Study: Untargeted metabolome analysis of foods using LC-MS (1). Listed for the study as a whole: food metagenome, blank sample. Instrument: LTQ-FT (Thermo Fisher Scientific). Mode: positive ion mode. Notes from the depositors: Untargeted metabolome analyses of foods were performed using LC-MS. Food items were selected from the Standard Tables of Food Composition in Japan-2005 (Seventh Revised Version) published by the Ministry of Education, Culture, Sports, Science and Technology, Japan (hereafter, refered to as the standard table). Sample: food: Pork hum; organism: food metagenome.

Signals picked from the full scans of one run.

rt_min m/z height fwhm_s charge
83.69 351.253 4.1e4 25 -
83.69 386.289 3.1e4 25 -
83.69 482.323 2.7e4 24 -
83.69 369.263 2.3e4 25 -
83.69 391.245 1.7e4 32 -
83.76 595.287 5.7e4 44 1
83.76 577.276 3.5e4 52 1
83.76 843.090 2.2e4 25 -
83.90 528.308 5.5e4 28 -
83.90 849.589 1.4e4 61 -
84.03 300.289 2.5e4 35 -
84.03 895.501 1.4e4 26 -
84.09 426.297 1.7e4 29 -
84.15 345.139 3.2e4 18 -
84.15 367.120 1.8e4 82 -
84.21 472.399 2.3e4 44 -
84.21 568.339 2.1e4 39 1
84.39 965.598 2.7e4 19 -
84.44 464.313 5.2e4 32 1
84.44 1007.606 3.3e4 16 -
84.44 285.224 1.3e4 36 -
84.67 520.339 3.1e4 43 1
84.81 345.138 3.6e4 31 -
84.86 962.237 2.0e4 40 -
84.99 561.199 1.3e4 30 -
85.05 369.263 5.2e4 23 -
85.05 504.403 1.5e4 32 -
85.18 482.323 2.6e4 32 -
85.25 598.378 1.8e4 16 -
85.25 626.364 1.6e4 32 1
85.39 535.836 1.7e4 77 -
85.46 570.282 7.7e4 38 1
85.46 846.549 1.9e4 125 -
85.46 440.371 1.5e4 24 -
85.52 962.233 2.1e4 38 -
85.52 834.577 1.4e4 31 -
85.59 812.543 2.2e4 157 1
85.59 1120.604 2.1e4 66 -
85.59 677.016 1.7e4 96 -
85.59 844.538 1.7e4 26 -
